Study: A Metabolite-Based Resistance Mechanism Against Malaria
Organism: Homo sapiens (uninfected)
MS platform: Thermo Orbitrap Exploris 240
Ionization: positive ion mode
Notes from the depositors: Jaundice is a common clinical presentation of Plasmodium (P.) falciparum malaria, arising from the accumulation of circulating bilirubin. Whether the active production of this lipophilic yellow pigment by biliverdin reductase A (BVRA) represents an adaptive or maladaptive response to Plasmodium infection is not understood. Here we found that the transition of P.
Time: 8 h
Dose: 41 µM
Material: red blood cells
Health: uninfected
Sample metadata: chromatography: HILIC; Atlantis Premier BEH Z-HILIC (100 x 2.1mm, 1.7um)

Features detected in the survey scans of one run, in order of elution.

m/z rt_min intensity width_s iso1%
492.8155 10.43 1.0e5 6 -
512.8214 10.43 7.6e4 7 -
195.1545 10.46 8.6e4 8 -
115.1228 10.48 4.4e5 36 -
88.0755 10.48 2.5e5 94 -
494.8109 10.49 5.6e5 4 -
303.8833 10.49 2.4e5 4 -
470.8110 10.49 2.0e5 4 -
511.8374 10.49 1.2e5 4 -
492.8155 10.49 1.1e5 4 -
535.8375 10.49 8.7e4 5 -
512.8215 10.49 8.3e4 5 -
132.1017 10.54 3.0e5 72 -
184.9853 10.59 5.1e5 54 -
255.1006 10.60 2.5e5 8 8
323.1445 10.62 2.1e5 8 15
194.1173 10.63 3.7e5 7 -
230.1132 10.63 3.7e5 7 10
195.0795 10.69 2.9e5 8 6
274.0919 10.74 3.5e5 8 12
314.0843 10.74 8.1e4 7 -
292.1024 10.74 7.5e4 8 -
375.2233 10.76 2.0e5 8 -
130.1588 10.77 2.9e5 69 -
159.0762 10.83 2.2e5 6 9
198.0846 10.83 1.5e5 7 -
112.0867 10.85 2.0e5 13 -
303.8834 10.88 2.8e5 4 -
511.8375 10.88 1.4e5 3 -
158.9611 10.88 8.1e4 5 -
494.8111 10.90 7.2e5 3 13
470.8110 10.90 2.3e5 3 -
492.8157 10.90 1.4e5 4 -
535.8375 10.90 1.3e5 4 -
512.8215 10.90 1.1e5 3 -
348.0699 10.93 1.1e5 17 12
153.0770 10.97 6.8e5 7 -
146.1650 10.97 5.4e5 8 8
194.1172 10.97 4.1e5 38 -
130.0497 10.97 3.7e5 6 6
192.0241 10.97 2.0e5 7 -
84.0442 10.97 1.6e5 8 -
351.0328 10.97 8.0e4 7 -
263.0823 10.97 7.7e4 5 -
207.9980 10.97 7.4e4 9 -
312.1162 10.97 7.1e4 6 -
102.0548 10.99 1.0e5 7 -
246.9771 10.99 7.8e4 9 -
374.3008 11.00 1.1e5 9 31
303.8832 11.05 3.2e5 4 -
470.8109 11.05 2.9e5 4 -
511.8372 11.05 1.7e5 4 -
535.8372 11.05 1.6e5 4 -
492.8155 11.05 1.5e5 4 -
512.8212 11.05 1.4e5 5 -
453.7836 11.05 8.9e4 6 -
488.8214 11.05 8.0e4 7 -
487.8373 11.05 7.1e4 7 -
393.3385 11.05 7.1e4 17 -
375.2233 11.07 7.7e5 9 15
114.0659 11.07 3.8e5 416 -
216.0628 11.08 4.3e5 7 5
494.8108 11.16 6.8e5 4 13
470.8108 11.16 2.3e5 4 -
511.8373 11.16 1.5e5 4 -
535.8372 11.16 1.2e5 4 -
492.8155 11.16 1.2e5 6 -
512.8213 11.25 8.9e4 8 -
369.0754 11.25 7.0e4 7 -
470.8107 11.27 1.9e5 5 -
492.8155 11.27 1.1e5 5 -
535.8371 11.27 1.1e5 6 -
330.0724 11.33 4.1e5 8 11
346.0463 11.33 1.1e5 8 -
72.0806 11.34 2.3e5 24 -
352.0543 11.34 7.6e4 8 -
206.1515 11.36 6.8e5 5 -
194.1172 11.37 3.7e5 18 -
146.1649 11.37 3.1e5 10 8
494.8108 11.45 3.5e5 6 -
303.8832 11.45 1.6e5 6 -
470.8107 11.45 1.1e5 6 -
492.8155 11.45 7.2e4 5 -
375.3211 11.47 1.7e5 164 -
186.9806 11.48 2.2e5 441 -
309.1288 11.48 1.1e5 8 -
252.1074 11.48 6.9e4 7 -
797.1054 11.53 1.0e5 4 -
83.0602 11.54 1.9e5 85 -
890.7647 11.54 1.4e5 5 -
185.1281 11.58 3.5e5 8 -
841.4438 11.58 1.0e5 5 -
474.1030 11.58 9.1e4 7 28
88.0755 11.62 2.4e5 32 -
411.2960 11.62 8.5e4 24 -
185.1281 11.64 6.0e5 4 26
303.8833 11.65 3.9e5 4 -
470.8108 11.65 2.3e5 4 -
492.8154 11.65 1.6e5 4 -
535.8374 11.65 1.3e5 4 -
512.8215 11.65 1.2e5 4 -
511.8373 11.65 1.2e5 4 -
158.9611 11.65 1.0e5 6 -
587.7382 11.65 8.3e4 5 -
186.9559 11.65 7.5e4 6 -
184.9852 11.70 5.2e5 44 -
438.3782 11.70 7.9e4 264 -
72.0806 11.71 2.4e5 10 -
206.6503 11.71 7.6e4 19 -
146.1649 11.74 3.2e5 16 -
240.1802 11.74 1.7e5 197 -
890.7054 11.74 1.4e5 7 -
797.2638 11.74 8.0e4 13 -
190.9791 11.74 7.0e4 196 -
75.0933 11.74 6.9e4 173 -
130.1588 11.76 2.9e5 16 -
890.9412 11.76 1.2e5 7 -
194.1172 11.78 3.9e5 24 -
357.2343 11.78 1.5e5 14 12
179.6268 11.78 8.2e4 13 -
358.2463 11.79 2.5e5 15 -
357.2606 11.79 1.4e5 9 -
841.5004 11.79 8.7e4 8 -
890.6464 11.79 8.1e4 17 -
130.1588 11.81 2.9e5 6 -
841.3888 11.81 1.9e5 6 -
757.4010 11.81 1.2e5 7 -
303.0674 11.81 7.4e4 7 -
890.7640 11.82 1.4e5 7 -
292.0957 11.82 9.2e4 7 -
841.2214 11.84 2.3e5 7 -
428.2860 11.84 1.8e5 10 20
841.5559 11.84 1.6e5 5 -
387.0096 11.84 1.5e5 19 -
841.2777 11.84 1.5e5 12 -
890.8817 11.84 9.4e4 10 -
69.0446 11.84 7.3e4 273 -
214.6467 11.85 7.0e5 11 21
371.0356 11.85 7.0e5 17 10
137.0455 11.85 3.9e5 19 7
697.1001 11.85 2.4e5 9 20
841.3328 11.85 1.9e5 4 -
393.0175 11.85 1.4e5 11 -
890.8218 11.85 1.4e5 5 -
719.0822 11.85 1.0e5 9 21
757.3007 11.85 8.3e4 6 -
428.0270 11.85 8.0e4 12 -
408.9915 11.85 7.6e4 10 -
841.6673 11.85 7.6e4 14 -
482.0910 11.87 1.8e5 8 17
138.0580 11.87 1.1e5 8 -
134.0445 11.90 5.3e5 9 -
74.0971 11.90 2.9e5 4 -
273.9879 11.90 2.4e5 6 -
232.9613 11.90 1.9e5 6 -
494.8108 11.90 1.4e5 6 -
74.0983 11.90 6.8e4 7 -
336.1396 11.95 1.2e5 6 15
448.9789 11.96 8.6e4 7 -
249.1077 11.98 1.2e5 7 -
130.1588 12.02 2.7e5 235 -
441.1907 12.07 9.5e4 10 25
335.0634 12.07 8.9e4 39 -
175.1438 12.08 2.2e5 6 10
258.0015 12.08 8.6e4 9 -
504.1231 12.08 7.9e4 9 -
115.0878 12.10 1.8e5 8 -
110.0711 12.10 1.1e5 8 -
161.0933 12.10 7.2e4 9 -
274.1030 12.10 7.1e4 7 -
425.1959 12.10 6.9e4 30 -
184.0785 12.10 6.9e4 9 -
178.0584 12.12 1.2e5 9 -
254.9934 12.12 1.1e5 8 -
841.6115 12.12 7.8e4 15 -
111.0551 12.13 7.6e4 15 -
841.3889 12.16 2.1e5 4 -
890.8819 12.18 2.5e5 4 7
130.0860 12.18 1.4e5 12 -
841.1109 12.18 1.4e5 6 -
796.9471 12.18 1.1e5 6 -
890.5285 12.18 8.9e4 7 -
494.8109 12.19 1.2e5 14 -
73.7909 12.28 8.0e4 4 -
686.0972 12.32 2.5e5 8 24
841.2776 12.38 3.9e5 5 -
841.1667 12.38 2.7e5 5 80
841.1109 12.38 1.7e5 4 195
890.8825 12.38 1.5e5 7 37
890.9409 12.38 1.3e5 7 -
841.0552 12.38 1.2e5 6 94
891.0591 12.38 1.0e5 8 -
843.5546 12.38 9.9e4 6 56
797.3167 12.38 9.7e4 8 -
841.7236 12.38 7.7e4 10 -
890.4694 12.38 7.3e4 6 -
194.1172 12.39 3.6e5 23 -
841.2226 12.39 3.2e5 5 -
841.3893 12.39 3.0e5 6 -
890.8228 12.39 2.7e5 6 -
797.1590 12.39 2.3e5 4 -
890.7640 12.39 2.3e5 6 -
841.3332 12.39 2.2e5 10 -
890.6463 12.39 2.0e5 6 -
797.1059 12.39 1.9e5 4 19
797.0530 12.39 1.7e5 10 -
890.5284 12.39 1.4e5 5 -
797.2115 12.39 1.4e5 5 -
797.0000 12.39 1.3e5 11 -
890.9996 12.39 1.3e5 4 28
796.9480 12.39 1.2e5 7 -
890.5881 12.39 1.2e5 4 -
841.6108 12.39 9.0e4 5 40
841.6676 12.39 7.2e4 8 -
893.1756 12.39 6.9e4 4 -
757.1493 12.41 9.0e4 4 -
205.1543 12.41 7.2e4 11 -
74.0973 12.49 1.7e5 9 -
890.8819 12.50 1.4e5 6 -
274.1029 12.58 6.9e4 7 -
797.1582 12.67 2.8e5 4 -
890.5874 12.67 2.2e5 4 -
796.8945 12.67 1.1e5 9 -
841.6118 12.67 1.1e5 4 -
891.0589 12.67 9.3e4 7 -
841.0549 12.69 9.0e4 8 -
757.2006 12.69 8.4e4 7 -
890.9997 12.69 8.0e4 11 -
494.8109 12.72 1.5e5 26 -
303.8833 12.76 1.0e5 26 -
890.9411 12.78 1.3e5 16 -
188.1754 12.78 8.8e4 8 -
243.1574 12.80 1.4e5 9 -
796.8950 12.80 1.1e5 7 -
796.8424 12.84 9.2e4 24 -
852.1387 12.84 7.1e4 23 -
890.5876 12.87 1.6e5 15 -
757.4015 12.87 1.0e5 4 -
797.2119 12.90 2.0e5 7 15
841.1116 12.90 1.8e5 7 -
890.5287 12.90 1.6e5 5 -
841.0554 12.90 1.2e5 7 -
103.1227 12.92 6.9e4 71 -
399.1439 12.95 2.2e5 8 14
797.0533 12.95 2.1e5 17 -
194.1172 13.01 4.2e5 10 -
70.0650 13.01 1.5e5 5 -
374.3008 13.03 1.0e5 16 -
841.1662 13.04 2.2e5 5 -
90.0911 13.04 1.1e5 339 -
841.7792 13.04 1.1e5 4 -
180.1353 13.06 5.6e5 4 -
890.4694 13.06 1.4e5 10 -
342.6238 13.06 1.4e5 16 35
797.3170 13.06 1.1e5 11 -
796.2108 13.06 8.5e4 6 -
840.9991 13.06 7.7e4 7 -
846.9982 13.06 7.5e4 11 -
890.4087 13.06 7.3e4 9 -
189.1593 13.06 7.1e4 6 -
349.2301 13.07 4.8e5 6 12
890.6463 13.07 3.4e5 4 -
158.0922 13.07 3.3e5 6 -
841.6116 13.07 1.9e5 5 -
896.5273 13.07 1.8e5 6 -
182.1358 13.07 1.3e5 6 -
757.2003 13.07 1.0e5 16 -
852.4730 13.07 9.3e4 9 -
889.7033 13.07 8.6e4 5 -
166.0860 13.07 7.9e4 56 -
506.9957 13.07 7.6e4 8 -
246.1809 13.07 7.5e4 6 -
371.2120 13.07 7.2e4 6 -
197.1006 13.09 4.2e5 8 8
116.0704 13.09 3.9e5 7 -
130.0973 13.09 3.8e5 7 -
295.0773 13.09 2.7e5 11 -
157.1081 13.09 1.7e5 6 -
355.2503 13.09 1.5e5 6 -
127.0976 13.09 1.2e5 10 -
292.1976 13.09 1.2e5 5 -
567.1656 13.09 1.2e5 7 -
213.0745 13.09 1.1e5 9 -
797.4215 13.09 9.0e4 8 -
851.9707 13.09 8.0e4 6 92
890.7640 13.11 4.1e5 4 -
797.3701 13.11 1.3e5 6 -
112.0867 13.11 1.2e5 9 -
447.2068 13.11 1.1e5 6 -
757.5014 13.11 8.0e4 10 -
273.1382 13.11 7.7e4 46 -
469.1887 13.11 7.4e4 6 -
891.2347 13.11 7.2e4 6 -
194.1172 13.12 4.8e5 47 -
70.0650 13.12 2.7e5 6 -
129.1133 13.12 1.1e5 11 -
375.2233 13.12 8.4e4 6 -
841.7230 13.14 9.2e4 3 -
757.1499 13.15 1.2e5 11 -
666.1310 13.17 1.3e5 13 23
236.9566 13.18 9.5e4 46 -
332.8843 13.21 9.1e4 15 -
74.0950 13.21 8.8e4 21 -
188.9573 13.21 7.6e4 19 -
430.8611 13.23 1.9e5 13 -
431.0721 13.26 3.9e5 6 13
293.9069 13.26 8.5e4 18 -
308.0638 13.26 8.1e4 7 -
391.8837 13.26 7.1e4 12 -
373.9109 13.28 9.4e4 16 -
275.9341 13.28 8.8e4 36 -
896.6450 13.28 8.7e4 13 -
375.3211 13.32 1.8e5 35 -
891.1776 13.34 7.0e4 6 -
84.0806 13.37 4.7e5 10 7
118.0860 13.38 4.8e5 93 -
89.0973 13.38 2.2e5 10 -
169.0945 13.38 1.1e5 8 -
130.0860 13.40 3.6e5 7 -
136.1062 13.40 1.2e5 7 -
797.4749 13.48 7.6e4 13 -
218.9839 13.51 1.0e5 46 -
205.1179 13.52 1.1e5 7 -
425.1959 13.54 1.0e5 10 -
241.0307 13.54 8.2e4 7 -
249.0449 13.54 7.7e4 8 -
262.1393 13.56 7.8e4 8 -
796.1576 13.57 7.8e4 19 -
349.2075 13.59 8.2e4 7 -
489.1138 13.60 7.6e4 6 -
337.1711 13.62 2.1e5 12 15
843.8341 13.62 8.6e4 7 -
374.3007 13.65 8.7e4 21 -
759.5013 13.65 7.7e4 12 -
721.4302 13.66 9.8e4 7 -
843.3872 13.66 8.1e4 11 -
799.3161 13.68 1.7e5 9 37
846.9983 13.68 7.8e4 9 -
838.7210 13.68 7.3e4 5 -
759.3003 13.69 1.1e5 13 -
896.5853 13.69 1.1e5 9 -
759.3509 13.69 1.0e5 7 -
840.3884 13.69 1.0e5 9 -
838.6650 13.69 7.4e4 6 -
840.1093 13.69 6.9e4 10 -
351.2054 13.71 2.1e5 7 -
846.7754 13.71 1.2e5 8 -
799.5270 13.71 9.6e4 15 -
759.5515 13.73 1.7e5 6 -
846.7202 13.73 1.2e5 10 -
857.2685 13.73 1.2e5 9 -
373.0141 13.73 9.9e4 9 -
893.3529 13.73 8.4e4 10 -
889.9403 13.73 7.9e4 14 -
794.6305 13.73 7.7e4 7 -
842.8319 13.73 7.5e4 16 -
838.7748 13.73 7.4e4 12 -
857.6691 13.73 7.4e4 6 -
70.0650 13.74 6.3e5 7 -
799.2114 13.74 1.3e5 6 -
757.0503 13.74 1.1e5 7 142
796.4210 13.74 1.0e5 11 -
112.1118 13.74 9.0e4 7 -
757.6516 13.74 8.7e4 9 -
146.1687 13.74 8.6e4 7 -
146.1680 13.74 8.1e4 7 -
72.0806 13.76 4.7e5 9 -
225.1264 13.76 3.4e5 105 -
129.1384 13.76 3.1e5 7 -
757.1007 13.76 2.1e5 7 47
147.1619 13.76 1.6e5 7 -
840.3317 13.76 1.4e5 8 -
843.8888 13.76 1.3e5 9 -
891.7047 13.76 1.3e5 7 -
796.2626 13.76 1.1e5 15 -
759.2513 13.76 1.1e5 6 -
796.3151 13.76 1.0e5 7 -
357.2161 13.76 9.7e4 4 -
888.0550 13.76 9.4e4 13 -
891.5840 13.76 9.3e4 7 -
275.0375 13.76 8.7e4 7 -
134.0939 13.76 8.4e4 7 -
797.7363 13.76 8.4e4 16 -
483.1218 13.76 8.2e4 7 -
203.2226 13.76 8.2e4 5 -
245.2332 13.76 8.0e4 7 -
837.9982 13.76 7.9e4 9 66
723.3826 13.76 7.8e4 9 -
843.9442 13.76 7.7e4 9 81
839.0537 13.76 7.6e4 19 -
887.1747 13.76 7.3e4 6 -
155.0788 13.76 7.2e4 7 -
758.3997 13.76 7.1e4 6 -
887.2311 13.76 7.0e4 10 -
385.1452 13.76 7.0e4 6 -
138.1137 13.76 6.9e4 7 -
840.9987 13.77 2.2e5 9 -
893.1759 13.77 1.3e5 12 58
888.1728 13.77 1.2e5 7 -
889.7636 13.77 1.2e5 7 -
